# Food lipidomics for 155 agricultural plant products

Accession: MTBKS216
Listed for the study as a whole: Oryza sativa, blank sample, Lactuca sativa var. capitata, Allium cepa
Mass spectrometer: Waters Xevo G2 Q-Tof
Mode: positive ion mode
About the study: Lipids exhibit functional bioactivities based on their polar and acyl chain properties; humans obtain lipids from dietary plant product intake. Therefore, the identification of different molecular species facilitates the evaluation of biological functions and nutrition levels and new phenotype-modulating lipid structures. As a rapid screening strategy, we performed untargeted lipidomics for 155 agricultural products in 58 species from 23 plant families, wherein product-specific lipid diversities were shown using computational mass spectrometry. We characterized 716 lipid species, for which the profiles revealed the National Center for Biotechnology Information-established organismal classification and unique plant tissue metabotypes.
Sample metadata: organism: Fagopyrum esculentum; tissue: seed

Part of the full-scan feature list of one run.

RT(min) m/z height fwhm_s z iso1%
0.96 246.168 1.2e3 3 - -
0.96 251.190 9.2e2 5 - -
0.96 157.087 1.4e3 8 - -
0.96 213.121 1.1e3 3 - -
0.96 187.095 1.1e3 2 - -
0.96 101.056 9.6e2 2 - -
0.96 227.096 8.6e2 2 - -
0.96 290.165 7.0e2 2 - -
0.96 244.155 1.4e3 3 - -
0.96 195.137 1.1e3 9 - -
0.96 155.067 8.7e2 1 - -
0.96 111.089 6.0e2 2 - -
0.97 245.142 1.3e3 3 - -
0.97 155.107 1.3e3 7 - -
0.97 225.113 9.0e2 1 - -
0.97 115.077 7.7e2 16 - -
0.97 251.164 7.1e2 3 - -
0.97 151.096 6.5e2 1 - -
0.97 141.097 6.6e2 4 - -
0.97 129.095 6.6e2 2 - -
0.97 225.186 6.4e2 4 - -
0.98 195.103 9.8e2 3 - -
0.98 181.122 8.4e2 4 - -
0.98 269.250 1.5e3 4 - -
0.98 229.147 1.3e3 5 - -
0.98 274.168 9.3e2 7 - -
0.98 201.115 9.0e2 4 - -
0.98 281.212 7.7e2 2 - -
0.98 225.153 6.4e2 3 - -
0.98 285.174 5.9e2 4 - -
0.99 139.054 6.6e2 2 - -
0.99 111.081 6.2e2 4 - -
1.00 171.149 1.7e3 3 - -
1.00 141.091 1.2e3 10 - -
1.00 129.106 9.3e2 2 - -
1.00 255.197 8.4e2 13 - -
1.00 187.129 6.9e2 5 - -
1.00 239.198 6.5e2 6 - -
1.00 127.077 7.2e2 2 - -
1.01 137.097 7.2e2 5 - -
1.01 101.059 6.7e2 2 - -
1.01 269.133 6.6e2 2 - -
1.01 257.138 6.4e2 4 - -
1.01 255.161 1.4e3 7 - -
1.01 129.099 9.2e2 5 - -
1.01 169.127 7.1e2 1 - -
1.01 187.099 6.9e2 2 - -
1.01 221.154 6.2e2 4 - -
1.01 279.232 1.2e3 7 - -
1.01 391.287 8.9e2 2 - -
1.01 139.078 8.7e2 2 - -
1.02 211.096 8.4e2 5 - -
1.02 332.279 8.3e2 5 - -
1.02 271.188 7.6e2 2 - -
1.02 199.101 7.1e2 2 - -
1.02 185.081 6.0e2 5 - -
1.02 215.128 7.9e2 3 - -
1.02 237.112 6.0e2 3 - -
1.02 293.178 5.9e2 2 - -
1.03 246.142 9.3e2 1 - -
1.03 167.107 1.3e3 10 - -
1.03 155.102 9.8e2 3 - -
1.03 276.145 7.7e2 2 - -
1.03 295.192 6.9e2 3 - -
1.03 251.125 6.8e2 4 - -
1.03 304.177 6.3e2 3 - -
1.04 267.156 1.1e3 2 - -
1.04 209.120 1.0e3 2 - -
1.04 185.154 7.8e2 2 - -
1.04 195.122 6.5e2 3 - -
1.04 151.098 1.1e3 2 - -
1.04 111.083 7.3e2 1 - -
1.05 229.147 1.4e3 2 - -
1.05 267.124 1.0e3 2 - -
1.05 269.177 7.8e2 2 - -
1.05 285.168 7.8e2 6 - -
1.05 125.099 7.8e2 2 - -
1.05 165.093 6.9e2 7 - -
1.05 265.214 6.8e2 1 - -
1.05 193.123 1.1e3 2 - -
1.05 262.168 1.1e3 3 - -
1.05 244.154 1.0e3 8 - -
1.05 239.130 8.6e2 3 - -
1.05 243.124 6.1e2 2 - -
1.05 139.045 5.9e2 3 - -
1.05 225.153 8.5e2 3 - -
1.05 221.120 8.4e2 3 - -
1.05 127.073 6.9e2 3 - -
1.05 199.128 6.3e2 2 - -
1.06 179.107 1.0e3 3 - -
1.06 190.964 9.4e2 3 - -
1.06 185.085 7.6e2 5 - -
1.06 181.083 7.2e2 2 - -
1.06 294.206 1.5e3 7 - -
1.06 226.185 7.0e2 2 - -
1.07 288.177 1.1e3 3 - -
1.07 271.153 1.1e3 5 - -
1.07 171.066 6.6e2 1 - -
1.08 246.176 1.2e3 2 - -
1.08 155.111 1.2e3 3 - -
1.08 297.241 1.2e3 3 - -
1.08 223.134 9.7e2 5 - -
1.08 211.092 6.8e2 1 - -
1.08 228.129 5.8e2 3 - -
1.08 269.172 9.4e2 3 - -
1.08 109.102 7.3e2 2 - -
1.08 267.119 6.4e2 5 - -
1.09 269.247 1.6e3 7 - -
1.09 267.162 9.8e2 2 - -
1.09 255.159 9.3e2 2 - -
1.09 209.114 7.7e2 3 - -
1.09 197.156 9.7e2 8 - -
1.09 283.151 8.9e2 2 - -
1.09 280.161 8.4e2 5 - -
1.09 316.249 6.3e2 2 - -
1.10 187.096 8.9e2 3 - -
1.10 153.129 5.9e2 3 - -
1.10 201.113 1.6e3 2 - -
1.10 274.164 8.7e2 2 - -
1.10 169.124 7.5e2 3 - -
1.10 199.171 6.4e2 2 - -
1.10 245.137 6.3e2 3 - -
1.10 257.133 6.0e2 2 - -
1.11 171.149 1.4e3 1 - -
1.11 260.150 1.2e3 11 - -
1.11 262.166 1.2e3 2 - -
1.11 243.121 1.0e3 1 - -
1.11 167.072 5.9e2 2 - -
1.12 207.163 1.1e3 2 - -
1.12 255.123 7.0e2 4 - -
1.12 304.176 6.1e2 6 - -
1.12 146.979 1.1e3 3 - -
1.12 262.160 9.4e2 1 - -
1.12 134.119 6.2e2 4 - -
1.12 199.096 6.1e2 3 - -
1.12 185.119 1.1e3 11 - -
1.12 123.118 8.7e2 3 - -
1.12 237.150 8.4e2 6 - -
1.12 253.181 7.7e2 9 - -
1.13 237.113 6.7e2 1 - -
1.13 139.078 6.7e2 2 - -
1.13 293.178 6.1e2 3 - -
1.13 269.137 8.9e2 4 - -
1.13 239.169 7.0e2 2 - -
1.14 195.140 1.0e3 3 - -
1.14 179.105 9.9e2 2 - -
1.14 229.150 7.5e2 3 - -
1.14 276.184 7.0e2 2 - -
1.14 229.109 6.2e2 3 - -
1.14 113.062 5.9e2 6 - -
1.14 251.164 1.2e3 3 - -
1.14 257.212 8.0e2 3 - -
1.14 253.183 7.0e2 4 - -
1.14 171.130 6.2e2 2 - -
1.14 181.122 6.2e2 2 - -
1.15 267.159 1.4e3 2 - -
1.15 271.189 8.2e2 2 - -
1.15 111.083 7.1e2 6 - -
1.15 251.190 6.7e2 5 - -
1.15 269.172 6.3e2 3 - -
1.15 283.154 7.3e2 3 - -
1.15 391.289 6.8e2 2 - -
1.15 251.128 8.6e2 3 - -
1.15 293.208 6.5e2 3 - -
1.16 241.145 1.4e3 4 - -
1.16 213.113 1.3e3 13 - -
1.16 239.130 9.8e2 2 - -
1.16 179.112 7.1e2 2 - -
1.16 151.097 6.4e2 3 - -
1.16 199.170 1.1e3 8 - -
1.16 253.145 1.1e3 8 - -
1.16 246.170 1.1e3 3 - -
1.16 195.123 8.6e2 2 - -
1.16 181.125 6.6e2 6 - -
1.16 353.272 6.2e2 4 - -
1.16 185.081 6.0e2 7 - -
1.17 227.201 9.4e2 6 - -
1.17 245.136 8.6e2 4 - -
1.17 141.089 7.0e2 5 - -
1.17 244.156 1.2e3 2 - -
1.18 288.178 1.3e3 2 - -
1.18 218.139 6.6e2 1 - -
1.18 185.111 6.4e2 2 - -
1.18 156.109 6.4e2 3 - -
1.18 391.285 9.6e2 3 - -
1.18 225.110 9.1e2 4 - -
1.18 223.168 6.0e2 3 - -
1.18 255.158 1.3e3 2 - -
1.18 201.114 9.1e2 4 - -
1.18 119.091 8.5e2 8 - -
1.18 239.167 5.9e2 3 - -
1.19 209.120 1.1e3 9 - -
1.19 146.979 7.7e2 2 - -
1.19 243.121 6.5e2 3 - -
1.19 197.153 9.6e2 7 - -
1.20 137.098 8.2e2 8 - -
1.20 229.109 7.2e2 1 - -
1.20 193.126 6.6e2 4 - -
1.20 309.173 6.4e2 3 - -
1.20 255.160 1.2e3 7 - -
1.20 195.138 1.1e3 6 - -
1.20 253.150 7.9e2 2 - -
1.20 223.134 7.8e2 5 - -
1.20 316.173 6.3e2 3 - -
1.21 253.135 1.2e3 2 - -
1.21 151.075 8.4e2 2 - -
1.21 130.156 7.7e2 2 - -
1.21 181.119 6.9e2 1 - -
1.21 213.114 1.3e3 9 - -
1.21 129.104 1.0e3 7 - -
1.21 309.220 8.4e2 1 - -
1.22 199.098 9.2e2 4 - -
1.22 223.138 8.2e2 4 - -
1.22 243.116 7.5e2 2 - -
1.22 195.121 1.1e3 4 - -
1.22 187.132 7.5e2 2 - -
1.22 153.092 7.3e2 14 - -
1.22 283.149 6.9e2 3 - -
1.22 247.227 6.1e2 1 - -
1.22 280.164 1.0e3 5 - -
1.23 283.158 6.1e2 3 - -
1.23 209.117 1.2e3 11 - -
1.23 237.144 9.1e2 2 - -
1.23 246.172 8.2e2 4 - -
1.23 171.063 7.6e2 2 - -
1.23 127.077 6.7e2 9 - -
1.23 271.195 6.2e2 6 - -
1.24 171.147 1.4e3 8 - -
1.24 269.137 8.5e2 4 - -
1.24 246.167 8.5e2 9 - -
1.24 223.132 7.7e2 19 - -
1.24 207.161 6.3e2 3 - -
1.25 229.147 1.6e3 7 - -
1.25 225.114 1.0e3 6 - -
1.25 151.079 9.6e2 2 - -
1.26 188.959 1.5e3 33 - -
1.26 239.123 1.0e3 5 - -
1.26 141.092 9.1e2 17 - -
1.26 153.089 7.9e2 5 - -
1.26 151.100 6.0e2 4 - -
1.27 179.106 9.7e2 6 - -
1.27 244.156 9.7e2 13 - -
1.27 197.118 8.7e2 9 - -
1.27 195.104 7.3e2 10 - -
1.27 245.142 6.0e2 8 - -
1.29 267.169 1.6e3 6 - -
1.29 139.077 8.4e2 8 - -
1.29 271.163 6.3e2 5 - -
1.30 115.080 6.2e2 6 - -
1.32 185.116 1.1e3 9 - -
1.32 211.099 8.7e2 10 - -
1.32 199.135 8.3e2 5 - -
1.32 169.122 8.2e2 6 - -
1.32 283.156 7.5e2 6 - -
1.32 251.159 6.8e2 5 - -
1.32 151.111 6.6e2 8 - -
1.34 239.167 1.1e3 8 - -
1.34 325.200 6.3e2 7 - -
1.34 257.142 6.1e2 13 - -
1.35 339.249 1.4e3 6 - -
1.35 255.162 1.1e3 4 - -
1.35 325.159 7.4e2 5 - -
1.35 239.203 6.8e2 6 - -
1.35 181.085 6.8e2 2 - -
1.35 271.191 6.5e2 11 - -
1.36 201.113 9.5e2 9 - -
1.37 274.166 1.3e3 10 - -
1.37 171.102 1.0e3 3 - -
1.37 195.134 1.0e3 6 - -
1.37 115.077 8.1e2 3 - -
1.37 255.202 7.0e2 4 - -
1.38 276.148 6.0e2 2 - -
1.38 251.123 5.9e2 3 - -
1.39 139.051 1.1e3 4 - -
1.39 153.133 7.6e2 2 - -
1.39 300.284 7.6e2 6 - -
1.40 146.980 1.2e3 10 - -
1.40 139.077 1.0e3 4 - -
1.40 229.110 6.1e2 12 - -
1.40 255.230 5.9e2 3 - -
1.41 229.141 1.4e3 5 - -
1.41 171.144 1.2e3 2 - -
1.41 255.158 1.2e3 3 - -
1.41 518.317 1.1e3 2 1 28
1.41 101.061 1.0e3 2 - -
1.41 165.092 7.0e2 12 - -
1.41 244.152 1.1e3 6 - -
1.41 195.139 8.1e2 13 - -
1.41 311.179 6.9e2 2 - -
1.42 274.169 1.0e3 2 - -
1.42 267.154 9.0e2 6 - -
1.42 213.153 8.7e2 5 - -
1.42 193.154 7.4e2 1 - -
1.42 170.131 1.6e3 2 - -
1.42 217.109 7.9e2 4 - -
1.42 155.071 5.9e2 2 - -
1.42 300.184 6.9e2 5 - -
1.42 245.139 6.1e2 8 - -
1.43 167.106 1.2e3 4 - -
1.43 225.152 9.7e2 2 - -
1.43 197.117 1.1e3 9 - -
1.43 267.122 7.6e2 8 - -
1.43 255.120 7.6e2 2 - -
1.43 239.203 7.4e2 2 - -
1.43 302.194 7.4e2 5 - -
1.44 239.126 1.2e3 5 - -
1.44 185.077 7.8e2 3 - -
1.44 113.060 7.4e2 2 - -
1.44 276.147 6.8e2 5 - -
1.44 311.296 1.4e3 11 - -
1.44 139.050 1.1e3 2 - -
1.45 302.200 1.0e3 6 - -
1.45 199.169 9.6e2 6 - -
1.45 255.193 8.4e2 19 - -
1.45 197.148 7.7e2 3 - -
1.45 225.112 1.2e3 3 - -
1.45 187.094 9.1e2 3 - -
1.45 317.210 8.5e2 2 - -
1.45 661.462 6.5e2 3 - -
1.46 187.099 9.5e2 3 - -
1.46 269.140 7.9e2 10 - -
1.46 111.081 7.4e2 2 - -
1.46 273.172 5.9e2 5 - -
1.46 155.107 1.5e3 32 - -
1.46 213.147 1.1e3 2 - -
1.46 181.124 9.0e2 3 - -
1.46 253.212 7.9e2 2 - -
1.46 353.264 6.5e2 4 - -
1.46 195.124 6.4e2 2 - -
1.46 229.145 1.5e3 9 - -
1.46 288.181 1.2e3 8 - -
1.46 269.176 1.0e3 4 - -
1.46 130.161 9.2e2 2 - -
1.46 229.109 8.1e2 2 - -
1.46 137.097 7.5e2 5 - -
1.46 353.270 6.2e2 4 - -
1.47 188.956 1.6e3 4 - -
1.47 253.144 9.8e2 11 - -
1.47 223.168 6.4e2 7 - -
1.47 255.234 5.9e2 16 - -
1.47 300.291 1.4e3 7 - -
1.47 213.113 1.4e3 30 - -
1.47 227.198 9.4e2 5 - -
1.47 272.154 6.2e2 4 - -
1.48 278.220 9.7e2 4 - -
1.48 179.105 9.0e2 4 - -
1.48 237.147 8.6e2 6 - -
1.48 245.137 7.2e2 3 - -
1.48 243.158 7.1e2 5 - -
1.48 225.194 7.1e2 2 - -
1.48 320.228 6.1e2 3 - -
1.49 255.159 1.1e3 4 - -
1.49 157.082 9.4e2 5 - -
1.49 318.193 8.1e2 9 - -
1.49 239.200 6.9e2 5 - -
1.49 228.232 6.2e2 5 - -
1.50 257.137 7.0e2 5 - -
1.50 297.243 6.9e2 8 - -
1.50 253.180 6.4e2 9 - -
1.51 188.958 1.4e3 3 - -
1.51 296.230 1.3e3 7 - -
1.51 165.090 7.4e2 4 - -
1.51 157.091 6.7e2 4 - -
1.52 146.981 1.2e3 15 - -
1.52 119.089 8.4e2 8 - -
1.52 489.345 6.3e2 3 - -
1.53 245.142 9.7e2 4 - -
1.53 201.112 9.1e2 7 - -
1.53 197.154 6.5e2 4 - -
1.54 195.105 9.1e2 3 - -
1.54 187.101 6.1e2 5 - -
1.55 262.165 1.1e3 3 - -
1.55 115.076 8.4e2 11 - -
1.55 269.177 7.4e2 2 - -
1.55 228.198 1.9e3 9 - -
1.55 167.108 1.2e3 11 - -
1.55 211.096 1.0e3 6 - -
1.55 169.122 9.0e2 5 - -
1.55 255.129 8.0e2 1 - -
1.55 256.163 6.5e2 2 - -
1.55 241.105 6.0e2 6 - -
1.55 270.251 5.9e2 3 - -
1.56 171.150 1.2e3 6 - -
1.56 199.172 1.1e3 4 - -
1.56 288.181 1.1e3 3 - -
1.56 281.247 8.9e2 7 - -
1.56 183.140 8.1e2 5 - -
1.56 418.313 7.2e2 3 - -
1.56 275.260 6.7e2 6 - -
1.56 239.165 6.5e2 5 - -
1.56 215.128 6.3e2 17 - -
1.56 188.961 1.3e3 3 - -
1.56 297.237 6.1e2 3 - -
1.57 246.171 1.1e3 15 1 25
1.57 257.136 1.0e3 2 - -
1.57 244.155 8.9e2 6 - -
1.57 141.089 7.5e2 6 - -
1.57 251.167 7.0e2 3 - -
1.57 139.110 7.0e2 1 - -
1.57 179.110 5.9e2 5 - -
